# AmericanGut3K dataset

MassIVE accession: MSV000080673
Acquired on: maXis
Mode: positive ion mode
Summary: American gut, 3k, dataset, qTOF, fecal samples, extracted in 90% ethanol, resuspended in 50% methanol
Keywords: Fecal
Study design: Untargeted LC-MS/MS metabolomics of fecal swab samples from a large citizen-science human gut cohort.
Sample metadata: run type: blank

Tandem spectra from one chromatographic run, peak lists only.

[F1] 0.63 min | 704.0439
84.911;49, 238.236;66, 239.077;57, 351.964;47
364.761;57, 368.859;49, 457.552;74, 568.911;59
644.013;999, 645.008;165

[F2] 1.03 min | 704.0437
254.864;82, 287.945;106, 350.949;76, 361.335;192
363.871;76, 598.898;120, 605.013;100, 644.006;999
645.010;185, 685.038;82

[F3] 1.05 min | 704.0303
290.986;85, 346.881;108, 441.739;85, 637.701;89
644.010;999, 644.709;72, 645.021;187, 646.006;95
688.915;79, 690.996;85

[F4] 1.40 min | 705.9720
244.875;93, 269.927;93, 301.301;90, 302.822;65
378.845;74, 394.780;63, 421.822;68, 644.010;999
645.013;218, 685.014;63

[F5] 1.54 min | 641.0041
321.158;721, 326.193;777, 415.851;721, 432.852;555
522.018;500, 556.355;666, 570.775;527, 576.630;527
598.229;943, 641.002;999

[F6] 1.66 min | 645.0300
253.104;156, 416.827;167, 450.381;156, 476.829;167
491.914;120, 513.469;138, 518.829;203, 551.637;150
606.683;138, 645.020;999

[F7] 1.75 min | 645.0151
242.917;448, 302.053;713, 417.064;408, 426.800;591
485.957;530, 544.743;530, 584.004;673, 603.886;408
641.514;836, 645.011;999

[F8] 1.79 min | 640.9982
115.035;881, 302.867;881, 327.220;940, 336.789;735
375.808;852, 430.747;735, 570.816;735, 578.822;735
581.998;999, 592.930;735

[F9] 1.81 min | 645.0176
162.912;726, 236.934;681, 286.047;658, 318.894;704
392.032;999, 437.010;749, 467.349;636, 538.730;772
573.920;840, 645.011;818

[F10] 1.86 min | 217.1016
139.992;65, 144.969;78, 161.062;52, 173.167;88
190.868;121, 192.992;108, 194.939;52, 197.968;111
217.103;999

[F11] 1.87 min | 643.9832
256.831;974, 281.899;624, 323.228;649, 414.842;624
448.231;749, 521.391;624, 572.795;774, 607.681;999
622.779;699, 640.773;599

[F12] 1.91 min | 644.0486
80.946;438, 115.034;403, 258.931;473, 444.340;456
525.279;456, 532.786;544, 559.765;491, 580.922;456
607.071;438, 641.003;999

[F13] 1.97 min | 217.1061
109.096;81, 133.974;105, 136.929;102, 156.135;87
173.095;69, 176.971;93, 192.994;84, 193.951;96
198.993;54, 217.104;999

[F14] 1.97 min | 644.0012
297.983;121, 310.940;118, 339.312;89, 517.991;74
531.872;74, 536.967;77, 597.904;80, 600.156;103
602.018;121, 644.008;999

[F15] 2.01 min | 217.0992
121.990;63, 171.118;53, 176.105;60, 177.941;58
198.870;40, 217.102;999

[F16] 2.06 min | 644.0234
134.973;761, 178.046;856, 248.916;880, 289.985;571
414.839;594, 480.749;689, 518.025;856, 539.398;999
567.998;832, 641.002;809

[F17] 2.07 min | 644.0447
98.989;866, 168.860;688, 264.953;732, 312.950;599
425.195;644, 478.000;732, 491.808;710, 582.490;910
640.617;777, 641.007;999

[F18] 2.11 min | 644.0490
125.994;446, 131.084;476, 253.997;569, 333.797;461
378.246;553, 393.958;476, 452.798;430, 492.369;692
536.837;492, 640.994;999

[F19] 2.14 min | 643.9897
255.236;535, 324.244;422, 399.109;338, 539.493;422
543.787;535, 555.115;295, 575.470;464, 602.036;310
622.010;310, 641.001;999

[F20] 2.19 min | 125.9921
83.032;131, 84.959;999, 116.970;237

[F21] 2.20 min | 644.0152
287.959;153, 301.926;91, 371.931;79, 399.875;71
411.396;76, 469.053;85, 484.146;76, 529.348;109
640.996;79, 644.009;999

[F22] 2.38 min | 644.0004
180.055;149, 197.053;86, 243.933;116, 328.906;96
408.817;86, 540.020;116, 565.181;90, 586.172;93
603.040;106, 644.010;999

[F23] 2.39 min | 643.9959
369.026;411, 386.904;344, 390.975;300, 440.195;289
484.806;278, 490.905;377, 495.016;333, 542.872;388
582.988;300, 640.999;999

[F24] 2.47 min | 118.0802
113.035;136, 115.053;38, 118.084;999

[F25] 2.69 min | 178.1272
119.049;999, 131.083;483, 132.092;316, 136.019;500
147.074;449, 154.070;433, 154.940;449

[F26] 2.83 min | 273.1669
80.058;77, 166.992;80, 184.017;88, 211.022;94
228.956;111, 232.926;85, 233.090;91, 236.851;105
245.972;88, 273.167;999

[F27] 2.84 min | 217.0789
82.072;729, 116.925;783, 130.995;999, 149.092;675
165.136;810, 166.947;972, 170.956;999, 174.902;675
191.041;729, 196.078;702

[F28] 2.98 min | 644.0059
296.069;85, 398.864;75, 415.360;85, 529.483;100
557.989;87, 581.770;87, 589.915;75, 602.036;103
641.003;85, 644.015;999

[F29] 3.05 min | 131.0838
78.993;45, 86.091;106, 89.939;52, 91.055;45
108.869;76, 114.062;116, 115.052;83, 120.025;85
129.069;156, 131.085;999

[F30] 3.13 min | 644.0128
129.049;79, 308.851;97, 423.055;89, 423.188;106
463.426;103, 602.025;108, 622.026;76, 641.005;181
641.504;198, 644.014;999

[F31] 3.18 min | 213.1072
93.069;65, 95.083;87, 125.983;77, 162.980;65
166.074;75, 167.034;75, 180.956;65, 195.117;193
200.014;72, 213.107;999

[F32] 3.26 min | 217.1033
101.002;83, 107.072;121, 143.021;66, 173.069;145
174.949;86, 188.993;83, 192.996;59, 215.135;86
217.104;999

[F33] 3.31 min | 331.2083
101.001;23, 169.120;23, 222.896;23, 227.192;43
236.927;24, 237.083;25, 241.088;28, 273.043;25
329.193;195, 331.207;999

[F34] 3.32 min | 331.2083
138.925;32, 139.074;36, 145.019;32, 162.866;37
174.963;31, 212.086;35, 221.019;29, 276.906;33
329.195;132, 331.208;999

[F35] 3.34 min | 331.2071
121.098;46, 131.081;42, 174.870;79, 235.103;52
288.986;39, 301.882;76, 309.161;57, 329.025;52
329.183;103, 331.205;999

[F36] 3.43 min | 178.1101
98.984;412, 119.048;999, 131.000;920, 131.082;412
131.991;270, 141.021;619, 147.067;349, 155.975;539
164.022;603, 172.965;523

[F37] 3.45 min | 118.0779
94.010;999, 115.051;999

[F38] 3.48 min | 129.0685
84.956;59, 111.043;56, 116.987;48, 127.055;102
129.068;999

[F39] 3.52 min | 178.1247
91.053;500, 97.100;284, 119.049;999, 129.029;238
130.994;227, 149.106;318, 150.014;284, 152.958;238
167.021;193, 174.002;216

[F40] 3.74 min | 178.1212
95.082;70, 119.051;114, 124.976;67, 135.945;82
136.050;126, 136.955;85, 143.086;79, 150.017;67
166.989;79, 178.121;999

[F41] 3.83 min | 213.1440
84.959;55, 98.985;82, 125.988;88, 132.889;118
170.955;121, 188.919;61, 194.855;58, 200.097;73
204.004;100, 213.145;999

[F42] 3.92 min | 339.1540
143.052;112, 161.129;71, 195.028;80, 213.077;74
253.148;95, 260.961;77, 265.918;74, 279.144;80
304.075;106, 339.156;999

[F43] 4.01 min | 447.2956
79.023;113, 93.026;113, 194.937;136, 234.926;103
234.994;123, 248.094;103, 312.802;116, 376.446;107
405.222;107, 447.295;999

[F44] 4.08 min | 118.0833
116.016;60, 118.085;999

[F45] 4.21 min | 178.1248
119.047;52, 133.100;138, 135.080;86, 136.941;59
159.083;163, 164.984;44, 178.122;999

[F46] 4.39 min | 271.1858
148.084;78, 151.111;74, 156.894;103, 182.935;113
188.960;123, 203.027;91, 227.169;78, 242.926;84
252.919;87, 271.189;999

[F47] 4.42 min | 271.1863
90.977;65, 124.917;155, 207.111;83, 210.027;101
231.084;119, 243.906;137, 246.957;95, 247.825;98
261.137;125, 271.186;999

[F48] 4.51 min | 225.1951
166.973;92, 181.890;71, 184.201;92, 184.959;77
193.054;71, 207.017;77, 207.050;71, 207.175;77
210.836;92, 225.193;999

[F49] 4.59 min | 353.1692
117.995;75, 148.967;70, 177.113;102, 195.122;67
211.165;80, 269.023;77, 287.938;97, 318.999;122
325.085;85, 353.173;999

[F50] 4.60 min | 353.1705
112.915;58, 193.086;43, 197.123;49, 222.959;45
294.887;66, 318.892;54, 327.018;68, 332.317;52
351.218;56, 353.170;999

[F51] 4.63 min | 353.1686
141.126;75, 148.057;83, 175.144;81, 194.015;86
202.970;98, 277.156;103, 293.225;78, 296.172;88
351.158;91, 353.170;999

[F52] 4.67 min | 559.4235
117.089;999, 175.130;957, 190.931;289, 291.230;239
336.983;246, 404.192;274, 527.937;331, 541.396;584
542.397;359, 557.230;246

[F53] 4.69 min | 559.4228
117.091;789, 151.056;298, 161.098;324, 175.130;841
233.173;999, 238.207;350, 291.220;543, 354.793;280
541.392;823, 542.337;342

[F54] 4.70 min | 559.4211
117.090;999, 118.093;454, 175.131;585, 233.170;420
236.008;267, 241.179;187, 291.214;340, 541.391;755
542.395;290, 559.417;193

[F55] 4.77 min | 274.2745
91.054;70, 135.111;52, 159.080;82, 180.791;111
197.052;61, 197.113;73, 212.960;73, 213.147;61
257.153;76, 274.271;999

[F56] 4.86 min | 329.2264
117.056;90, 139.092;134, 161.093;90, 178.106;103
207.100;90, 262.935;93, 293.165;93, 311.268;100
327.114;100, 329.231;999

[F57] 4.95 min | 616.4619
212.910;566, 245.937;633, 246.922;666, 265.945;611
289.941;522, 291.937;932, 331.951;555, 455.991;821
540.009;999, 616.469;799

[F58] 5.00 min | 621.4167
245.937;199, 287.947;153, 331.953;147, 393.968;182
413.977;148, 455.985;178, 475.991;172, 477.992;145
540.003;401, 621.420;999

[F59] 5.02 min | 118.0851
76.469;35, 85.860;32, 115.054;90, 118.085;999

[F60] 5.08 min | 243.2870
107.085;454, 170.970;182, 196.085;658, 219.072;306
239.212;306, 243.287;999
